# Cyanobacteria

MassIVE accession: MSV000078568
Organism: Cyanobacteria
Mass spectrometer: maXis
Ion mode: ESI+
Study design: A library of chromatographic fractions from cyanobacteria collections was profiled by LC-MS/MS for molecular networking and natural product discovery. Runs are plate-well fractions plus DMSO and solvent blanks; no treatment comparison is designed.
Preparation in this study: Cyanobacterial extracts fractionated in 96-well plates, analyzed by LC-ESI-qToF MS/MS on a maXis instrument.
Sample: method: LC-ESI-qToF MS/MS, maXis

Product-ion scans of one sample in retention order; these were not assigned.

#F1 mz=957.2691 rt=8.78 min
380.200 : 6.48
416.178 : 47.09
417.179 : 13.32
418.175 : 18.54
419.178 : 7.01
452.155 : 100.00
453.158 : 28.25
454.153 : 79.69
455.156 : 16.22
456.149 : 12.10
488.131 : 95.21
489.133 : 27.42
490.129 : 92.09
491.133 : 23.45
492.125 : 36.62
493.126 : 7.76
494.119 : 4.36

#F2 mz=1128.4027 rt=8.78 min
661.262 : 100.00
662.265 : 43.58
663.264 : 13.93
664.264 : 4.26

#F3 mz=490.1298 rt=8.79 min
416.179 : 12.34
417.184 : 5.86
452.154 : 100.00
453.158 : 26.12
454.153 : 69.19
455.155 : 20.40
456.148 : 11.32
458.137 : 4.11
488.131 : 11.09
490.128 : 20.76

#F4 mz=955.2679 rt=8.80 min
380.199 : 5.19
416.177 : 56.98
417.179 : 16.94
418.176 : 24.38
419.178 : 7.06
452.155 : 79.98
453.158 : 24.76
454.152 : 76.03
455.156 : 15.49
456.149 : 10.99
457.155 : 4.20
488.132 : 100.00
489.136 : 25.15
490.128 : 99.85
491.129 : 21.94
492.124 : 26.39
493.130 : 8.17
494.113 : 7.48
495.128 : 4.04
528.068 : 5.84

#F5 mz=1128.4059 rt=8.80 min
247.138 : 6.77
489.133 : 5.48
490.123 : 6.13
556.852 : 6.45
566.853 : 7.10
629.241 : 7.42
630.213 : 4.52
643.988 : 7.90
661.260 : 100.00
662.265 : 65.82
663.263 : 24.04
664.272 : 9.84
669.128 : 7.10
673.852 : 5.65
759.496 : 7.10
767.497 : 7.26
827.314 : 5.81
846.672 : 5.65
952.359 : 5.65
981.252 : 5.65
1038.980 : 9.03
1104.235 : 7.26
1128.394 : 5.81

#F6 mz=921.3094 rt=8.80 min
336.706 : 4.41
382.217 : 20.47
383.224 : 5.12
384.217 : 4.26
416.179 : 29.86
417.181 : 6.82
418.193 : 100.00
419.194 : 21.11
420.189 : 44.29
421.195 : 7.39
422.183 : 4.05
452.154 : 53.61
453.159 : 19.69
454.167 : 98.88
455.173 : 47.90
456.167 : 70.17
457.168 : 16.49
458.170 : 6.40
459.169 : 6.75
488.129 : 39.16
489.133 : 12.79
490.129 : 46.00
491.135 : 14.93
492.125 : 18.69
493.131 : 4.48
494.120 : 5.55
496.108 : 5.33
528.068 : 4.26
900.522 : 4.48

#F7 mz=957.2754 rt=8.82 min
158.962 : 5.23
180.044 : 5.23
280.895 : 5.34
313.214 : 5.46
380.202 : 7.78
382.257 : 5.23
416.179 : 54.35
417.180 : 16.26
418.179 : 24.39
419.182 : 7.32
420.144 : 10.11
422.154 : 12.55
423.161 : 6.85
452.155 : 100.00
453.156 : 30.79
454.153 : 77.93
454.222 : 5.23
455.153 : 17.65
456.139 : 11.15
457.150 : 7.09
458.136 : 15.56
460.126 : 7.90
462.206 : 5.11
488.132 : 94.09
489.134 : 30.42
490.128 : 78.27
491.127 : 28.34
491.853 : 6.74
492.124 : 26.03
493.130 : 8.36
494.114 : 14.75
495.113 : 8.01
528.058 : 20.45
530.058 : 6.97
532.076 : 5.23
594.272 : 5.92

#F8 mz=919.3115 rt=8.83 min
226.948 : 4.60
268.983 : 4.90
284.331 : 4.60
320.238 : 4.20
320.868 : 4.40
333.838 : 4.40
359.190 : 4.60
382.218 : 15.91
384.209 : 5.20
416.178 : 14.29
417.186 : 5.90
418.193 : 100.00
419.194 : 19.60
420.190 : 27.71
421.188 : 9.40
422.193 : 4.50
423.191 : 4.10
452.155 : 38.89
453.152 : 12.10
454.168 : 73.88
455.177 : 15.30
456.167 : 35.69
456.226 : 4.30
456.341 : 5.20
457.173 : 22.20
458.161 : 9.40
488.133 : 36.30
489.131 : 15.91
490.127 : 43.80
491.132 : 17.40
492.128 : 6.60
493.144 : 5.70
504.271 : 4.50
727.302 : 4.20
764.264 : 4.20
900.517 : 8.10

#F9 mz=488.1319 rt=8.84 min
143.115 : 4.15
282.071 : 4.71
290.208 : 4.82
293.141 : 7.40
351.854 : 4.37
393.416 : 4.71
416.177 : 18.05
417.195 : 4.26
418.171 : 7.06
419.166 : 4.03
425.803 : 4.03
452.155 : 100.00
452.283 : 4.48
453.155 : 29.03
454.154 : 56.49
455.151 : 18.05
464.884 : 4.03
486.260 : 4.15
486.290 : 11.77
488.135 : 17.49

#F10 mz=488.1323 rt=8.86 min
380.203 : 4.67
416.177 : 13.85
417.182 : 6.56
452.156 : 100.00
453.159 : 40.31
454.153 : 59.57
455.156 : 14.38
456.148 : 12.44
488.129 : 15.95

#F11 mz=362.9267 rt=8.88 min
59.901 : 4.18
147.037 : 4.46
152.945 : 4.55
158.907 : 6.13
158.965 : 38.53
226.953 : 100.00
227.959 : 4.46
228.955 : 7.61
249.109 : 4.46
249.912 : 4.36
279.191 : 5.01
286.308 : 5.39
295.022 : 4.36
308.285 : 4.46
316.871 : 4.55
321.276 : 5.94
321.957 : 5.57
326.225 : 4.36
329.269 : 5.11
333.225 : 4.18
341.152 : 4.09
347.322 : 4.64
347.675 : 5.20
349.142 : 4.74
352.882 : 5.11
360.203 : 4.55
361.150 : 4.74
361.197 : 15.42
361.230 : 7.61
361.270 : 6.04

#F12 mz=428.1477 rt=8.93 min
124.028 : 16.05
136.073 : 9.76
151.056 : 7.59
159.080 : 8.68
165.164 : 12.59
169.059 : 15.83
182.063 : 19.74
192.080 : 8.25
193.086 : 8.89
208.119 : 10.19
226.947 : 7.37
234.107 : 9.11
236.103 : 8.03
275.194 : 7.59
291.199 : 11.93
294.735 : 9.76
301.203 : 8.46
302.085 : 11.71
302.198 : 6.73
318.184 : 6.29
338.169 : 5.21
348.179 : 7.59
359.251 : 7.59
360.232 : 20.18
362.216 : 7.16
391.286 : 7.81
396.041 : 7.59
396.209 : 100.00

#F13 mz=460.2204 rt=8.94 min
117.978 : 2.89
159.987 : 6.92
197.087 : 5.28
210.094 : 9.00
211.103 : 2.71
306.194 : 2.69
370.260 : 3.07
388.267 : 18.65
389.270 : 2.35
420.192 : 3.32
424.243 : 54.44
425.245 : 19.31
426.243 : 14.32
427.246 : 6.90
428.149 : 7.56
460.220 : 100.00

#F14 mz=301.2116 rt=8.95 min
56.951 : 6.24
95.083 : 4.59
96.085 : 4.59
109.097 : 4.21
127.102 : 5.86
137.843 : 5.22
175.159 : 4.71
220.847 : 7.64
239.242 : 9.94
240.236 : 4.59
257.246 : 8.66
258.250 : 14.27
259.255 : 6.49
275.257 : 7.90
276.265 : 6.49
276.311 : 4.71
282.252 : 7.26
301.211 : 100.00

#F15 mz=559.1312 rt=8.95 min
301.211 : 100.00
302.212 : 25.32
371.098 : 5.49
373.099 : 4.61
559.131 : 95.56

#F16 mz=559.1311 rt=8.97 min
184.146 : 5.09
203.068 : 5.91
207.035 : 5.78
225.061 : 6.19
295.091 : 5.09
298.850 : 4.95
299.053 : 5.50
300.073 : 5.36
301.213 : 79.79
301.733 : 6.60
302.216 : 14.17
303.185 : 5.23
304.904 : 4.95
319.167 : 5.36
331.186 : 6.46
357.059 : 5.09
357.085 : 5.36
372.107 : 9.22
374.104 : 4.68
380.207 : 4.54
396.339 : 6.19
479.132 : 4.95
489.148 : 3.58
489.314 : 4.82
492.125 : 3.99
494.275 : 7.15
519.283 : 6.05
528.055 : 5.64
539.990 : 7.70
557.343 : 4.26
559.130 : 100.00

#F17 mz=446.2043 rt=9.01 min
137.040 : 3.01
169.055 : 6.23
170.065 : 5.21
182.064 : 4.08
183.064 : 2.79
196.078 : 3.92
219.026 : 2.68
238.130 : 4.56
250.129 : 3.38
251.090 : 2.95
264.144 : 3.59
278.154 : 3.92
301.160 : 3.49
313.215 : 2.84
374.249 : 12.78
404.123 : 3.22
410.230 : 66.46
411.232 : 17.87
412.223 : 20.02
413.227 : 4.13
446.204 : 100.00

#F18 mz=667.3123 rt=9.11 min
252.891 : 10.84
256.123 : 8.80
290.181 : 8.39
308.173 : 10.43
327.226 : 12.48
333.152 : 9.61
463.204 : 21.89
493.293 : 10.22
503.244 : 9.00
504.250 : 12.68
505.216 : 8.59
506.221 : 9.20
507.262 : 11.25
515.291 : 8.59
517.219 : 12.27
532.248 : 10.84
535.249 : 19.84
543.246 : 10.43
551.259 : 9.61
555.318 : 10.02
561.261 : 9.41
565.263 : 8.39
571.232 : 8.18
579.297 : 16.36
589.280 : 96.53
590.288 : 28.42
591.300 : 8.80
617.274 : 16.77
618.283 : 16.15
622.315 : 9.20
648.871 : 9.81
649.302 : 41.72
650.302 : 16.97
650.592 : 8.59
651.336 : 13.90
667.312 : 100.00

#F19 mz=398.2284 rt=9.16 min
126.038 : 4.40
169.056 : 6.32
182.066 : 5.28
222.092 : 4.19
362.251 : 100.00
363.254 : 24.01
364.253 : 5.28
398.228 : 85.45

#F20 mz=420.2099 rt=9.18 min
384.233 : 100.00
385.234 : 22.79
386.233 : 4.39
420.209 : 12.99

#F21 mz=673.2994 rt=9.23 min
262.943 : 6.13
270.137 : 3.98
277.144 : 4.41
277.179 : 8.06
278.206 : 4.73
302.214 : 4.41
323.209 : 4.84
331.215 : 4.52
334.330 : 4.19
435.232 : 4.09
456.181 : 4.09
481.208 : 4.30
494.192 : 4.19
507.205 : 4.52
510.204 : 7.74
511.215 : 7.42
514.831 : 4.30
528.198 : 6.67
530.194 : 5.27
530.226 : 5.27
538.221 : 4.41
539.239 : 6.99
568.263 : 4.19
577.237 : 4.73
583.274 : 10.32
601.989 : 4.41
611.126 : 6.24
611.199 : 5.48
611.263 : 68.60
612.267 : 30.64
613.277 : 5.59
669.293 : 7.96
670.295 : 8.82
670.372 : 11.72
671.305 : 4.41
673.300 : 100.00

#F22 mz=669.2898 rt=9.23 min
226.954 : 6.72
263.169 : 7.40
277.173 : 8.40
355.084 : 7.06
356.853 : 6.89
420.216 : 8.40
431.916 : 7.56
450.207 : 6.72
472.196 : 7.23
481.228 : 9.92
510.209 : 7.56
515.251 : 7.06
523.263 : 8.91
527.202 : 8.57
531.175 : 7.56
537.261 : 7.90
538.233 : 9.58
543.205 : 8.91
553.254 : 8.57
553.319 : 8.74
561.211 : 6.89
563.358 : 6.89
574.252 : 6.89
581.285 : 7.23
582.280 : 16.14
583.279 : 18.82
584.299 : 12.27
611.262 : 100.00
611.903 : 8.23
612.266 : 23.86
613.312 : 7.06
617.253 : 8.74
637.797 : 7.73
667.284 : 14.62
667.326 : 8.07
669.292 : 57.32

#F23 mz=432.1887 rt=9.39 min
126.040 : 1.72
158.963 : 1.76
168.048 : 3.49
169.055 : 7.29
182.067 : 1.72
210.096 : 1.33
226.952 : 10.23
227.952 : 1.38
252.146 : 1.38
338.166 : 1.82
360.233 : 4.34
396.213 : 33.33
397.215 : 9.95
398.210 : 17.00
399.215 : 1.61
400.219 : 1.55
429.315 : 1.36
432.190 : 100.00

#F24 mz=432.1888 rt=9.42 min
112.023 : 3.00
114.042 : 3.94
118.055 : 2.74
124.020 : 3.14
126.041 : 2.94
140.018 : 2.54
158.963 : 4.81
164.983 : 2.87
168.043 : 5.67
169.059 : 3.87
178.071 : 2.80
182.063 : 7.54
194.108 : 3.81
209.086 : 2.74
210.091 : 3.07
226.952 : 18.42
252.126 : 2.94
281.150 : 2.74
292.175 : 2.80
328.104 : 3.07
340.169 : 2.74
341.252 : 2.67
360.228 : 6.48
361.247 : 5.27
362.924 : 2.87
377.270 : 3.20
395.821 : 2.80
396.213 : 47.53
397.215 : 10.21
398.214 : 14.62
399.219 : 4.41
400.206 : 2.60
412.117 : 3.14
415.011 : 2.60
429.410 : 3.00
432.189 : 100.00

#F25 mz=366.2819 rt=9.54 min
93.055 : 1.22
99.038 : 1.37
109.100 : 1.37
111.027 : 1.22
112.026 : 1.40
113.027 : 2.68
123.922 : 1.25
126.038 : 2.53
127.049 : 1.34
138.038 : 1.62
150.033 : 2.18
152.053 : 2.28
153.061 : 8.45
154.066 : 3.03
155.060 : 1.56
166.066 : 2.00
168.070 : 1.72
174.131 : 1.31
180.084 : 2.37
181.093 : 1.34
236.148 : 1.25
239.037 : 1.78
250.158 : 1.31
252.878 : 1.81
265.227 : 1.37
278.184 : 2.34
286.303 : 1.25
294.223 : 1.25
303.167 : 1.56
306.220 : 2.78
348.273 : 27.64
349.278 : 7.76
350.270 : 2.68
351.278 : 1.53
364.209 : 1.40
366.284 : 100.00

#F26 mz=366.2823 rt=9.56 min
45.978 : 1.36
109.099 : 1.11
112.023 : 1.77
113.033 : 1.02
137.022 : 1.31
138.037 : 1.82
140.053 : 1.04
152.054 : 7.43
153.063 : 5.69
154.063 : 2.06
159.965 : 1.24
164.054 : 1.14
166.070 : 1.67
168.065 : 1.07
171.074 : 1.09
174.126 : 1.16
184.894 : 1.62
193.099 : 1.21
199.014 : 1.14
208.114 : 1.40
221.120 : 1.02
236.149 : 2.91
241.925 : 1.04
252.876 : 1.48
260.242 : 1.16
264.171 : 1.02
306.227 : 5.08
325.137 : 1.16
348.272 : 25.15
349.275 : 4.02
350.283 : 1.43
366.284 : 100.00

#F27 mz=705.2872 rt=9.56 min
158.967 : 9.34
209.086 : 8.01
226.951 : 16.92
278.134 : 6.23
284.816 : 6.38
298.916 : 5.94
301.215 : 6.23
326.926 : 7.71
362.925 : 5.79
430.916 : 11.87
485.185 : 6.08
489.117 : 6.68
498.905 : 8.46
500.189 : 6.08
503.223 : 5.94
528.230 : 6.23
542.756 : 6.08
545.249 : 13.95
546.259 : 8.75
549.257 : 6.08
557.229 : 7.27
567.282 : 6.38
572.227 : 5.94
589.245 : 13.06
596.286 : 8.01
601.232 : 6.23
617.277 : 10.83
618.277 : 28.64
619.289 : 12.76
620.297 : 8.01
641.230 : 5.79
645.285 : 8.75
659.253 : 7.27
659.798 : 6.23
674.251 : 6.23
705.290 : 100.00

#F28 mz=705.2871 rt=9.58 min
135.081 : 6.51
158.963 : 8.83
183.005 : 4.99
195.074 : 5.46
218.923 : 5.46
226.954 : 24.39
245.143 : 5.11
247.937 : 7.20
298.035 : 7.20
298.878 : 5.11
362.926 : 10.46
414.913 : 6.04
430.915 : 21.72
460.215 : 5.34
466.532 : 6.04
498.886 : 6.74
533.181 : 7.67
542.227 : 6.16
545.245 : 7.20
566.889 : 5.69
577.299 : 4.99
589.241 : 6.97
590.241 : 8.71
591.277 : 5.34
601.239 : 5.11
616.228 : 5.46
617.270 : 15.80
618.279 : 20.45
619.282 : 8.83
620.316 : 5.23
634.868 : 5.81
663.289 : 6.27
678.296 : 5.11
688.252 : 5.11
703.306 : 7.20
705.290 : 100.00

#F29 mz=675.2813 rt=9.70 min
213.082 : 6.29
226.944 : 10.38
330.882 : 6.01
354.098 : 6.97
406.221 : 8.74
421.234 : 6.83
497.225 : 6.70
498.212 : 16.26
503.242 : 16.26
504.240 : 7.79
514.198 : 6.42
521.263 : 6.15
522.309 : 11.61
543.267 : 10.52
549.285 : 88.67
550.286 : 50.98
551.297 : 9.70
571.266 : 25.68
572.158 : 6.56
572.281 : 9.29
585.250 : 6.70
587.266 : 8.06
599.262 : 12.98
601.256 : 9.84
602.280 : 13.11
616.261 : 22.95
617.261 : 7.10
618.286 : 6.83
631.292 : 8.88
642.417 : 12.16
642.937 : 7.10
643.908 : 6.15
667.782 : 6.15
672.281 : 6.42
673.278 : 7.92
675.285 : 100.00

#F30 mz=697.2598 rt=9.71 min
187.148 : 7.25
226.953 : 7.70
288.930 : 6.34
299.063 : 7.70
305.165 : 6.19
326.167 : 6.95
348.202 : 6.19
383.321 : 5.74
409.124 : 7.10
424.893 : 6.65
481.178 : 6.04
520.250 : 5.89
521.231 : 6.80
522.249 : 6.04
526.228 : 7.10
549.219 : 5.89
556.224 : 7.10
565.268 : 14.20
566.286 : 7.10
567.211 : 8.46
571.264 : 7.40
572.282 : 7.10
579.256 : 5.89
593.244 : 6.65
599.248 : 6.34
615.237 : 7.10
615.280 : 6.19
621.237 : 7.70
622.250 : 7.10
623.290 : 6.04
637.239 : 35.50
638.241 : 15.56
655.244 : 6.19
655.291 : 7.55
664.444 : 6.80
697.259 : 100.00

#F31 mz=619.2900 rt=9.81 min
196.026 : 8.02
206.146 : 8.40
221.078 : 10.45
443.215 : 6.71
444.192 : 8.02
446.174 : 7.46
446.254 : 7.09
457.257 : 6.34
459.217 : 11.19
461.230 : 8.95
473.238 : 31.71
474.234 : 6.90
475.245 : 8.02
476.221 : 7.09
484.224 : 6.53
485.237 : 6.53
486.222 : 6.53
506.358 : 7.09
514.236 : 13.81
515.220 : 6.90
523.788 : 10.26
531.236 : 8.77
531.272 : 19.96
559.264 : 74.07
560.273 : 22.39
561.279 : 22.77
586.960 : 6.53
587.275 : 13.62
588.271 : 12.50
594.404 : 8.40
597.699 : 8.21
604.071 : 6.71
609.399 : 11.00
613.640 : 6.53
617.448 : 9.89
619.293 : 100.00

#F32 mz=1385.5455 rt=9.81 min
461.227 : 4.57
599.262 : 5.63
621.249 : 9.88
622.244 : 6.79
629.329 : 4.67
630.221 : 4.46
631.289 : 4.46
635.266 : 5.10
637.302 : 10.61
638.303 : 6.37
643.227 : 81.54
644.228 : 34.28
645.237 : 11.99
646.220 : 5.41
651.257 : 10.40
659.285 : 83.54
660.286 : 41.72
660.364 : 4.78
661.283 : 9.66
663.287 : 6.58
671.220 : 10.08
672.224 : 6.37
681.267 : 11.15
682.272 : 10.83
687.276 : 4.46
703.249 : 100.00
703.343 : 4.99
704.249 : 42.77
705.253 : 12.95
747.318 : 4.67
752.384 : 4.67
1000.362 : 4.78
1339.547 : 11.79
1340.536 : 8.70
1341.548 : 7.64
1385.547 : 27.81

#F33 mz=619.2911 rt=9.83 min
127.857 : 5.67
235.117 : 4.54
345.289 : 4.92
390.882 : 6.18
412.998 : 5.30
414.188 : 4.54
422.153 : 6.81
431.222 : 4.67
444.242 : 6.43
459.233 : 7.06
459.250 : 9.71
462.208 : 4.67
473.231 : 15.64
474.240 : 8.83
486.225 : 7.69
487.251 : 9.58
498.206 : 5.93
500.212 : 5.55
503.234 : 4.92
503.273 : 10.34
504.222 : 4.67
513.219 : 7.31
515.253 : 7.57
519.524 : 7.31
520.246 : 4.79
537.252 : 4.67
545.254 : 5.55
558.828 : 5.93
559.272 : 45.02
560.272 : 33.67
560.612 : 6.05
561.273 : 8.07
587.269 : 6.30
589.255 : 5.67
617.393 : 7.31
619.289 : 100.00

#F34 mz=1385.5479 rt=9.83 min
599.256 : 6.02
619.277 : 5.81
621.245 : 7.16
622.254 : 4.05
627.211 : 4.25
629.220 : 5.40
637.294 : 6.43
641.260 : 4.57
643.225 : 61.18
644.233 : 37.35
645.220 : 8.51
648.269 : 4.67
657.207 : 7.06
659.284 : 100.00
660.171 : 5.19
660.283 : 48.02
661.286 : 4.46
671.224 : 8.51
673.243 : 7.26
681.256 : 14.62
681.310 : 6.02
682.257 : 5.08
701.278 : 5.08
703.246 : 89.84
703.488 : 5.50
704.251 : 49.80
705.257 : 9.75
745.276 : 6.85
749.395 : 4.46
897.193 : 5.40
1317.646 : 4.25
1339.525 : 6.64
1340.537 : 8.61
1341.526 : 4.88
1377.635 : 4.15
1385.552 : 22.20

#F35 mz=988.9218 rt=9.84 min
310.919 : 5.78
351.198 : 5.19
373.133 : 5.19
378.187 : 5.31
503.250 : 4.24
599.263 : 8.96
620.267 : 4.95
620.313 : 5.19
622.239 : 5.66
634.283 : 4.13
635.228 : 4.48
637.301 : 8.61
637.380 : 4.36
638.303 : 7.78
643.220 : 4.01
649.221 : 4.36
649.254 : 5.43
651.247 : 6.25
658.286 : 4.72
659.286 : 100.00
659.396 : 6.96
660.288 : 50.68
660.382 : 4.60
660.775 : 4.24
661.291 : 16.75
662.299 : 4.13
675.253 : 4.48
676.279 : 5.66
681.273 : 25.71
682.269 : 11.20
684.284 : 4.13
685.154 : 4.48
717.189 : 4.72
808.459 : 5.78
984.631 : 5.78

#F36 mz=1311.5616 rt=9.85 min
123.097 : 9.96
312.912 : 8.51
362.939 : 12.04
498.892 : 11.62
518.236 : 9.96
540.425 : 11.00
550.281 : 11.62
621.251 : 28.42
622.257 : 10.79
635.225 : 8.92
637.224 : 8.09
637.292 : 30.49
640.296 : 8.09
644.236 : 9.13
649.237 : 8.92
651.254 : 16.60
657.183 : 9.34
659.285 : 60.16
660.285 : 25.32
661.287 : 16.19
662.282 : 9.13
670.428 : 10.17
675.266 : 100.00
676.268 : 33.40
676.312 : 22.00
677.270 : 14.32
677.311 : 13.07
678.276 : 10.17
679.245 : 8.51
681.266 : 40.67
682.286 : 15.77
683.264 : 8.09
697.264 : 9.34
703.248 : 15.15
823.147 : 8.09
1075.492 : 8.51

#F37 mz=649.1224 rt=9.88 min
158.962 : 10.97
226.961 : 10.71
306.892 : 26.03
310.182 : 13.77
321.157 : 11.74
350.191 : 10.71
379.926 : 10.46
393.088 : 11.48
420.228 : 10.71
421.227 : 14.54
422.245 : 19.90
444.871 : 16.08
448.254 : 13.53
450.273 : 12.50
451.214 : 17.60
465.214 : 11.99
475.227 : 20.15
479.266 : 11.22
491.248 : 13.53
492.222 : 18.12
493.224 : 10.46
501.229 : 18.63
503.255 : 26.54
521.284 : 27.29
522.306 : 19.13
532.220 : 11.99
547.359 : 12.24
549.291 : 26.54
566.295 : 20.41
580.310 : 26.54
593.284 : 19.64
594.297 : 10.97
607.322 : 10.46
609.306 : 13.77
624.297 : 10.71
649.127 : 100.00

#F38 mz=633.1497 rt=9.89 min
459.220 : 8.80
473.234 : 13.64
485.230 : 7.90
486.204 : 6.17
499.210 : 4.80
503.247 : 13.37
513.230 : 4.65
515.242 : 5.41
531.243 : 6.41
549.288 : 10.30
559.271 : 100.00
560.272 : 12.85
578.289 : 4.38
587.265 : 33.64
619.292 : 44.41
620.298 : 4.78
633.151 : 15.94

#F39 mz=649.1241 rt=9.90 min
107.968 : 26.93
158.960 : 25.27
213.041 : 23.62
226.951 : 36.82
234.114 : 24.72
291.189 : 27.47
369.168 : 24.72
380.136 : 23.62
401.251 : 30.22
407.222 : 24.17
416.236 : 34.06
422.248 : 33.52
451.213 : 24.17
452.233 : 34.62
465.234 : 47.80
466.237 : 37.92
466.986 : 29.13
476.268 : 25.27
503.239 : 46.70
520.254 : 29.13
521.291 : 48.34
532.251 : 24.72
549.277 : 43.95
550.307 : 29.13
561.291 : 26.37
564.303 : 44.51
565.280 : 64.31
566.298 : 59.33
574.278 : 25.27
575.255 : 33.52
576.278 : 30.76
593.278 : 32.42
614.890 : 27.47
619.303 : 25.27
647.438 : 47.24
649.119 : 100.00

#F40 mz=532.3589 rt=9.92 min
175.953 : 6.31
192.150 : 5.97
207.107 : 6.82
224.131 : 6.14
239.089 : 6.48
272.142 : 7.34
286.067 : 7.68
329.244 : 5.80
394.135 : 8.70
395.227 : 6.99
418.716 : 6.14
462.310 : 10.24
465.220 : 18.77
466.212 : 5.80
494.077 : 5.97
496.322 : 7.34
508.353 : 5.97
513.283 : 6.65
518.400 : 7.34
522.068 : 6.14
522.222 : 6.48
527.292 : 6.31
529.384 : 14.84
529.557 : 5.97
529.882 : 8.53
530.381 : 9.05
532.360 : 100.00
